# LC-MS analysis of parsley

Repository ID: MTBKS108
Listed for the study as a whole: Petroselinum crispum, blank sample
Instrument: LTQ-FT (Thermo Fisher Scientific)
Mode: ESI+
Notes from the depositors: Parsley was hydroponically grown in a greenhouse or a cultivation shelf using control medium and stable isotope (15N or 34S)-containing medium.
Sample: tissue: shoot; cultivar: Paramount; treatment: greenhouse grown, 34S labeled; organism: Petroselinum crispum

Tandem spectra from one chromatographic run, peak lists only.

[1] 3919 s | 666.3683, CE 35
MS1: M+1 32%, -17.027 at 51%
221.1579:177
225.2846:139
233.2109:321
245.2645:85
306.9191:107
325.1128:327
383.0829:202
415.0641:123
435.1644:145
443.8527:101
453.2695:113
455.3363:377
469.1809:999
469.8176:161
472.4265:63
486.6795:605
487.3387:46
494.2983:96
495.2806:73
495.9222:106
503.7639:63
551.5977:96
566.9713:73
584.8411:245
592.4507:95
597.0513:112
602.5936:119
604.1448:63
605.2456:139
622.4107:96
631.2233:187
647.3525:242
648.2623:798
649.0075:379
657.4808:327

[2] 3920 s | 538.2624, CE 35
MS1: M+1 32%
356.2092:74
374.1842:999
392.3232:28
520.0649:30

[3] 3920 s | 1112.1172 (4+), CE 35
534.2772:34
569.5342:72
577.9637:53
591.8401:123
648.3083:261
649.1644:22
682.4026:30
687.8362:30
696.5394:28
704.9490:416
737.4728:75
753.4056:30
859.2949:70
907.0703:30
1012.5654:264
1013.3547:79
1069.8170:23
1093.3639:68
1094.5320:66
1326.8451:20
1364.1991:165
1381.4132:30
1408.7324:85
1409.4679:33
1486.9003:75
1490.6631:24
1518.2889:803
1518.9091:999
1520.8898:31
1551.0116:34
1574.9092:33

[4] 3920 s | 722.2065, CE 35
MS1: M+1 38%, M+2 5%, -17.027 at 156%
255.1061:142
273.2974:107
317.0366:58
359.0439:47
371.2651:75
376.8557:114
379.1741:98
407.4279:86
417.4008:30
432.3834:42
444.0780:86
452.3068:275
541.0349:999
559.5544:207
573.4608:103
577.2836:69
621.3810:219
628.0832:47
632.6525:87
633.3810:313
635.2272:80
644.4218:114
647.4858:64
648.6700:58
661.5992:69
676.0679:232
677.1242:114
678.0483:75
687.1933:225
703.4030:773
704.4840:267
705.4698:52

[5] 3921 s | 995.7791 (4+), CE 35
575.1302:234
794.0237:228
803.9094:381
804.5258:961
812.2391:292
860.0393:671
878.6979:619
905.5344:320
909.3333:411
910.3820:669
911.1117:501
913.7864:338
915.6145:302
919.2021:245
930.0156:329
933.5013:384
950.9368:291
977.2013:343
981.4395:254
1008.6919:475
1015.3331:236
1070.8235:776
1081.3038:999
1130.7404:661
1131.9988:937
1151.6082:243
1157.4995:480
1188.0729:883
1188.8464:235
1204.2644:244
1216.1677:581
1221.5652:236
1240.4407:283
1266.1097:390
1369.9471:268
1414.8929:569

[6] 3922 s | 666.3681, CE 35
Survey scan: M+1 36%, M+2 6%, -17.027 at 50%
208.9707:56
233.1404:126
285.1789:59
299.2637:53
307.1945:132
324.1796:45
325.1011:788
341.1514:86
349.3804:180
355.2555:128
359.3337:78
371.1504:45
409.4517:88
427.2777:137
441.1541:81
452.1673:116
469.1550:999
486.5401:415
504.2100:42
526.8994:149
537.5624:70
541.0351:79
550.4150:45
553.4636:65
577.2351:63
601.1561:46
603.7959:42
606.3931:79
612.3487:102
621.9807:48
631.2653:699
634.1783:109
640.5027:125
647.8592:262
648.6503:543
656.9185:59

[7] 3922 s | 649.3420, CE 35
245.2480:122
271.1271:760
283.2180:120
354.7259:84
371.1931:45
376.9300:231
385.1982:96
387.3682:119
392.1629:107
399.1155:106
400.9616:110
403.1752:236
429.3029:149
461.1700:49
473.2228:83
475.3514:333
487.0012:147
494.0974:49
551.1605:73
558.9099:96
565.2590:54
567.7079:110
571.1232:40
576.8946:294
586.3169:54
588.1248:68
589.5056:105
592.2150:86
603.3010:73
605.2927:196
613.2771:282
617.0284:45
625.2791:87
630.9164:999
631.6209:900
634.9452:245

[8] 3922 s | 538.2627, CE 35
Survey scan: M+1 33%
356.2678:77
372.3109:22
373.3870:49
374.2704:999
392.3535:31
520.2797:25

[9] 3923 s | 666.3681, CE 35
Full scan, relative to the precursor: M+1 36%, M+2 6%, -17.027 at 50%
235.1965:66
287.0460:578
295.3307:92
306.9764:66
315.1306:62
323.1645:149
325.1611:317
326.2224:563
334.2723:160
343.1624:229
349.2520:83
351.3186:58
419.2044:183
421.3123:70
453.1595:203
455.1822:454
467.0974:75
469.3827:617
470.1796:999
486.8967:247
515.3984:144
534.9837:730
575.5756:142
577.0864:83
579.5058:85
585.7960:96
589.3845:75
603.2680:190
605.1478:113
607.2346:111
609.1900:109
612.9568:62
632.3441:460
635.1949:70
649.3355:220
659.6206:70

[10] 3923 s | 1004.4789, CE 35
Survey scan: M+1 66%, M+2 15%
592.2817:29
677.3708:48
695.4728:380
713.1829:32
767.3734:29
824.4515:135
842.2891:999
857.2173:69
929.2667:23
986.3536:49

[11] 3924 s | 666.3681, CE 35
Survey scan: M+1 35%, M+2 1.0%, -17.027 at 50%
215.2545:53
233.0385:64
235.0793:56
271.0806:38
272.3357:26
276.0678:29
286.2630:25
307.2358:238
325.3540:192
383.1965:48
392.8859:21
409.3673:29
427.9327:23
433.2982:54
469.2346:999
486.4205:210
504.2294:44
528.3469:22
534.3471:43
560.4732:27
564.9537:40
581.0543:21
587.3477:26
619.3722:39
622.2385:38
625.2631:66
631.2947:712
633.5062:22
641.0287:25
648.0176:90
648.6535:565

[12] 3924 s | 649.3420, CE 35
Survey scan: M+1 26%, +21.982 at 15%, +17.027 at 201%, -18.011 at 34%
215.0683:72
253.0496:70
271.0932:999
317.2617:91
347.9589:75
373.1879:70
389.2491:72
399.2325:97
413.4237:164
433.2670:196
435.4952:92
436.1165:143
442.1965:70
443.4022:80
451.1917:85
461.3572:81
469.3443:81
470.3662:159
475.1694:76
514.7863:169
519.4035:81
520.2567:96
529.0546:122
531.6396:96
545.2125:127
546.0146:107
557.3900:102
559.2864:148
575.1393:174
581.0433:96
587.1672:139
589.1627:97
605.3928:398
613.3499:156
617.3904:158
631.3207:434

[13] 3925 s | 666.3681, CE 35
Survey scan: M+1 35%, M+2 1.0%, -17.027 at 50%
215.1979:58
271.0714:65
287.1207:215
308.2328:90
325.3105:290
326.2379:442
339.0534:59
419.2193:61
439.3655:69
453.2874:258
455.2762:167
459.3014:98
466.3386:79
469.0004:213
470.3325:49
475.1502:55
478.6836:52
484.2646:156
487.5828:87
503.1144:175
505.5701:81
519.4776:55
527.0477:159
535.2842:790
547.3610:200
553.2048:190
591.1047:68
595.6110:84
613.3133:76
619.2868:61
623.4927:79
624.4583:75
625.2333:63
631.5758:119
632.2084:485
649.2291:999

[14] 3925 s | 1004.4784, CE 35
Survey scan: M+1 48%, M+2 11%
677.3460:40
694.6051:27
695.3531:387
713.3374:42
767.5159:26
806.4084:27
824.3168:185
842.2639:999
856.8210:21
857.4407:82
986.2859:53

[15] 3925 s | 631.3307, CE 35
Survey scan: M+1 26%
213.1551:51
215.2687:217
221.2554:62
225.2643:74
229.0034:88
233.2000:186
235.1902:73
239.2495:94
253.2690:68
257.2759:68
271.2626:85
275.2193:156
287.1518:140
291.1771:62
295.2584:71
305.3045:50
307.3077:620
317.3557:108
323.3244:107
341.2341:236
347.4243:51
349.3183:263
359.0430:122
359.7419:97
367.2533:53
377.2784:115
391.1979:183
397.3064:204
403.3098:59
415.3125:673
418.3461:68
433.2978:523
451.2966:999
469.2254:324
595.2505:54
613.1328:319

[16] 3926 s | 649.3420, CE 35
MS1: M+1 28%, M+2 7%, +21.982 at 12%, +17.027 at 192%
182.1929:124
257.1102:131
271.1100:999
313.2524:223
317.0331:81
325.1136:317
338.3134:88
348.1849:137
349.1096:67
351.2686:94
370.2230:110
425.6627:148
457.0492:209
469.4034:183
473.8965:182
475.2066:159
477.0972:442
487.2269:152
517.2479:224
526.9040:69
547.4922:95
549.3929:193
561.7117:81
575.2038:80
590.0019:167
590.6550:216
603.3599:365
605.3945:324
606.3322:75
613.9363:224
615.3362:88
617.5379:108
621.7308:117
629.2051:131
631.5459:778
632.5900:247

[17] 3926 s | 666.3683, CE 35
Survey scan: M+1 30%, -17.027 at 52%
216.1582:70
234.2588:136
237.2129:78
287.0646:999
307.2971:124
308.3047:173
323.3743:87
325.9192:728
374.8316:97
382.3889:119
397.4354:116
409.3919:79
413.4947:93
429.0492:132
430.2530:101
439.4695:167
453.4177:765
455.3019:527
469.1473:290
470.2610:717
486.3522:231
488.1235:206
492.4570:181
514.8570:123
533.3083:128
535.1585:552
563.0483:86
579.3163:92
585.3676:131
607.6530:74
609.4586:78
631.9328:363
632.5471:285
641.9883:92
648.8865:318
649.5547:390

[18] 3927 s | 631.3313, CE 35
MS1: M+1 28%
211.0863:73
213.2611:129
215.1563:278
225.1846:105
229.1252:69
233.1848:231
239.2376:78
243.1639:83
249.1302:81
269.1747:77
275.1236:75
281.2531:67
287.1969:165
289.3452:79
295.3682:99
299.2974:67
305.2511:104
307.2893:999
311.2917:81
317.2840:137
323.3403:267
341.3026:323
349.3011:265
359.2895:251
361.3657:116
373.3938:69
377.3712:160
391.2858:215
397.3442:87
415.2350:835
433.3016:643
451.2748:885
469.3304:356
587.1450:97
612.8857:191
613.6404:114

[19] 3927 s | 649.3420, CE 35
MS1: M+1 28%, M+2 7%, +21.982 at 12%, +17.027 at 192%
243.0771:65
271.0696:234
312.3866:37
325.2407:29
348.3138:65
385.6761:37
418.7127:95
421.3929:37
433.0659:46
476.2781:37
479.2492:111
484.0734:72
491.5891:104
505.0013:35
519.2723:104
564.4589:90
571.4409:84
574.2906:61
590.6719:69
593.4617:26
594.8325:74
597.4502:165
600.5762:43
604.1035:54
606.0719:59
607.3987:48
609.3783:64
614.1718:68
615.3134:86
618.0410:315
632.2509:999

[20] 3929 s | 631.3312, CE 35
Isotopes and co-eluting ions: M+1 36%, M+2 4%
185.0870:72
199.1351:61
211.2259:71
213.1514:78
215.2552:213
223.1943:58
225.1242:69
231.1637:82
233.2063:136
239.2044:114
243.1341:78
253.2071:71
257.1704:77
269.3215:85
275.2345:137
277.2145:96
281.3183:56
287.3202:87
299.2266:103
305.3520:93
307.3004:734
313.2666:86
317.3034:62
323.2781:276
341.2773:338
349.3102:259
359.2350:218
387.1059:77
391.2328:229
397.3111:135
415.2408:755
433.3468:459
451.2604:999
469.2748:110
587.1201:112
613.1874:209

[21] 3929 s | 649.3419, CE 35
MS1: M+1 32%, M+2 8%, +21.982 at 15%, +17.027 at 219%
240.1495:118
271.2859:261
273.2953:54
309.2902:121
344.3145:66
383.1691:70
409.2656:96
428.1204:114
433.1065:51
474.0519:66
487.8652:133
509.3832:171
512.8772:140
519.2327:79
533.8076:69
589.3882:43
596.3635:117
597.3106:148
600.5748:142
606.3430:36
609.1175:80
614.9583:118
617.4108:39
618.5365:83
632.5385:999

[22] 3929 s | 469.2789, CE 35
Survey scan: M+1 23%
145.1485:67
159.0641:180
161.0992:58
171.0710:63
173.1645:136
183.0471:51
197.1900:77
201.0748:64
205.0669:57
211.1998:91
213.1951:108
215.2220:268
225.1588:78
227.2830:59
231.1490:78
233.2633:183
239.2731:114
251.2816:79
255.1472:53
263.2610:73
275.1799:56
289.1951:59
299.2263:84
305.2199:104
307.1962:999
317.2234:56
323.1800:136
325.2450:54
341.2224:228
349.2406:106
359.2830:67
377.2531:97
391.1431:82
415.3363:323
433.3586:248
451.2829:557

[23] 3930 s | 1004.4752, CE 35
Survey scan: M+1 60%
677.4155:20
694.9010:103
695.5283:362
713.3887:21
767.4183:30
824.3436:165
842.3041:999
857.3533:75
986.1757:43

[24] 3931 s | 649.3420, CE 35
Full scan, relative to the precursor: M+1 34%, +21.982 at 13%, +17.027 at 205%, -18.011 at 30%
271.1547:818
272.2295:113
340.2175:171
355.4222:154
379.1103:145
390.9473:109
417.4026:87
461.3958:309
470.0042:110
488.4489:170
499.3632:128
509.4887:519
518.1495:67
521.3098:538
532.2906:83
546.4478:223
562.2690:92
568.4603:110
585.9217:388
588.5789:181
590.0156:535
597.2664:242
600.1645:130
601.4611:205
602.1191:206
613.6488:163
614.5886:340
617.6057:136
618.2886:128
623.1195:180
631.8602:965
632.5086:999
633.2271:218

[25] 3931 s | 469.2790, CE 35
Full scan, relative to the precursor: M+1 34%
145.1414:67
147.0370:75
149.0110:55
159.0706:57
173.1427:101
175.0553:54
185.0877:56
187.1384:73
189.1368:51
199.1454:83
200.9840:79
211.1329:52
213.1236:110
215.1488:267
227.2121:59
233.1724:140
253.2607:51
271.2885:64
273.2569:58
275.1913:62
281.2871:55
287.1862:60
305.3149:133
307.2307:999
317.3494:67
323.2155:118
335.3170:78
341.2050:151
359.3097:81
377.1688:72
391.2812:60
397.2688:67
411.3028:53
415.2245:300
433.3258:297
451.1813:514

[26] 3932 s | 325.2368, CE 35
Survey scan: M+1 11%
121.0617:49
123.0293:26
135.0664:74
147.1505:42
149.1574:46
159.1076:37
162.9614:26
173.0638:34
187.1535:20
205.2197:65
211.8952:44
215.2021:540
233.1235:999
235.1216:48
251.2416:96
268.0829:626
269.1317:954
289.2270:42
307.2312:770

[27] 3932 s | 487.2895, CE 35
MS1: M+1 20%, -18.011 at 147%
209.0289:58
266.2655:59
270.8342:73
278.9833:103
301.0984:77
312.8799:97
319.3109:68
341.0825:66
344.2482:223
351.7304:72
355.0707:211
357.1727:325
367.2487:112
373.2704:52
374.3462:69
383.1135:89
395.2381:106
397.2482:164
399.0828:90
401.3666:99
405.7671:82
413.3831:184
422.8151:114
425.4445:75
429.3929:152
430.3669:75
431.1609:45
433.3320:184
440.9235:102
442.6705:221
451.4310:118
454.3309:127
460.5027:49
463.0894:208
469.2283:999
477.6714:143

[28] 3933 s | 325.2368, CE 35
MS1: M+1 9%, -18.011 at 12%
109.0843:25
121.0259:47
133.1053:24
135.0543:69
137.0205:22
147.0020:27
149.0323:32
159.0945:22
163.0451:24
173.1061:37
187.1363:22
205.0591:36
211.9908:21
213.1600:31
215.2374:459
217.2249:29
233.2290:999
235.1704:45
251.1759:96
267.2330:52
268.2075:780
269.1599:850
289.2188:34
307.1807:594

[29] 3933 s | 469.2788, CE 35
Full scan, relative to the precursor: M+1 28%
145.0640:71
158.9879:103
171.0927:93
173.1875:74
175.1165:65
183.2083:71
187.1411:55
211.1997:74
213.1875:175
215.1369:363
217.2004:59
221.1927:59
223.2030:55
225.2211:83
231.1777:106
233.1606:208
237.1304:65
245.1804:59
253.2991:79
263.1138:88
269.1982:71
275.3329:90
281.1620:62
289.2622:55
305.1495:128
307.3199:999
323.1824:141
341.2669:149
349.2737:54
359.3436:80
377.2512:75
391.2623:62
397.4361:66
415.4307:466
433.3832:315
451.3382:517

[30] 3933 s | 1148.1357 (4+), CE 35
622.5138:38
713.8661:77
770.6363:257
826.0187:40
827.0542:290
827.8748:41
860.5917:45
867.4631:59
876.3929:267
877.0879:280
904.6702:91
905.5090:60
911.8010:119
912.5288:56
925.8715:440
926.6993:181
938.4808:42
953.1736:55
961.4330:474
962.0475:497
963.1733:47
1301.2024:59
1334.5389:854
1335.3514:999
1370.2517:350
1370.9834:353
1419.5481:334
1420.2952:314
1420.9290:107
1468.4292:42
1469.4049:168
1470.2169:101
1525.5878:79
1526.2648:175
1527.0280:48
1609.7106:145

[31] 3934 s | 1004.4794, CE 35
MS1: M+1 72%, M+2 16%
678.2324:42
695.6100:200
696.4805:326
714.2362:32
768.5907:24
824.0477:21
825.2488:163
841.5157:23
842.4573:232
843.3420:999
857.5601:20
858.2957:78
876.1481:27
987.3553:63

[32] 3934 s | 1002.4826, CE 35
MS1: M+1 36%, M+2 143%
675.3816:47
693.4113:481
711.2394:25
804.2736:38
822.3306:166
840.3794:999
855.2871:100
927.3877:24
984.4551:40

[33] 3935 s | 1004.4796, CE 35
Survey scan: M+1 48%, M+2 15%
678.5453:31
695.3047:128
696.4447:445
768.6376:24
807.3920:20
824.5284:23
825.3938:118
842.3451:216
843.3942:999
858.3015:76
930.6111:26
987.4656:51

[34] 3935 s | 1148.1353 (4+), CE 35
761.4540:42
762.7141:29
770.6195:122
792.2345:27
813.1216:43
819.9355:107
827.0438:169
827.9165:28
848.5063:43
855.7759:46
862.5123:34
867.8510:35
876.3242:235
877.0514:94
904.9518:33
912.1738:78
925.9595:304
926.9186:33
952.4810:43
961.5953:683
1137.5109:37
1281.9365:29
1317.4819:28
1334.5128:999
1335.2783:271
1358.0504:48
1370.0908:378
1370.8289:101
1419.5044:329
1420.3689:151
1468.7477:101
1469.5865:164
1525.7533:94
1526.3942:36
1582.3234:96
1608.6971:28

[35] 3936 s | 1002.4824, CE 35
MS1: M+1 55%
675.4041:41
693.4139:438
711.3727:34
765.4969:27
822.4514:138
840.4000:999
855.2500:95
927.4281:27
984.2119:38

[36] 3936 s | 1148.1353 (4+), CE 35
622.4545:47
706.4874:46
714.0157:75
761.8680:58
770.4948:153
771.1483:65
827.0002:224
862.4463:42
869.3917:49
876.5183:505
877.5839:40
904.9250:69
905.6516:82
912.0840:61
925.8707:290
926.6244:191
952.6223:42
961.6097:665
1334.3580:333
1335.3035:999
1357.7189:37
1370.3739:486
1371.1571:142
1419.5928:327
1420.2870:304
1421.1104:67
1439.6132:36
1452.6831:66
1469.2986:264
1470.0343:136
1497.4235:39
1525.0956:38
1526.1504:153
1527.0878:43
1582.7074:49
1609.7012:123

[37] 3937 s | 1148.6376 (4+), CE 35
687.3200:35
739.1447:30
743.3357:33
761.5447:44
769.7261:43
770.6879:122
812.8136:58
819.8413:44
827.0836:326
869.7471:75
876.6071:377
877.5177:49
890.7383:32
905.1262:67
911.8259:37
925.8387:338
926.5701:130
938.3167:53
952.1552:35
961.4518:577
962.0938:130
1282.3342:34
1334.3364:999
1335.3391:419
1358.0646:38
1369.8163:197
1370.4532:289
1419.2963:340
1420.0542:309
1468.9558:189
1469.7711:121
1525.2435:118
1525.8805:71
1526.5127:46
1609.1553:43
1673.7770:124

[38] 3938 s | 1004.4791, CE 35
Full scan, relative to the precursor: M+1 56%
593.1782:23
677.3978:24
678.3868:44
695.6337:231
696.4999:371
714.3014:37
768.4302:39
807.4597:36
824.2874:32
825.3762:175
842.6283:360
843.3557:999
858.4049:103
921.3826:21
969.3156:22
987.2742:82

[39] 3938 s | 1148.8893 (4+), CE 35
713.7930:59
734.9166:40
761.4491:37
770.4932:181
818.4257:85
819.9657:97
827.0806:191
848.4655:37
862.4973:61
869.3884:63
876.2509:228
876.9716:227
904.9006:110
912.4501:49
925.8569:440
926.6216:198
939.2106:48
952.5916:96
961.6151:883
962.4775:155
1045.7695:53
1137.4135:60
1334.5780:742
1335.3801:999
1358.0175:39
1369.8901:138
1370.6290:489
1371.3456:160
1419.6090:338
1420.3732:404
1469.0299:169
1469.8951:233
1525.5490:74
1526.3606:160
1582.4933:54
1673.7355:39

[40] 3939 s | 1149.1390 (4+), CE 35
761.4307:56
770.4392:102
771.2859:57
820.1608:66
826.9097:311
827.5337:113
862.6915:80
867.5239:57
876.6554:478
877.7294:52
904.9602:130
911.9229:52
917.0208:69
917.7573:53
925.8604:259
926.4884:371
938.8165:66
952.6580:90
961.2812:387
962.0706:668
1334.5258:479
1335.1625:999
1335.7974:572
1370.0405:241
1370.8907:598
1371.6915:78
1419.5667:173
1420.2216:356
1420.8739:187
1469.3911:88
1470.0060:387
1470.9281:63
1526.3265:114
1527.2244:84
1609.3087:61
1673.6495:108
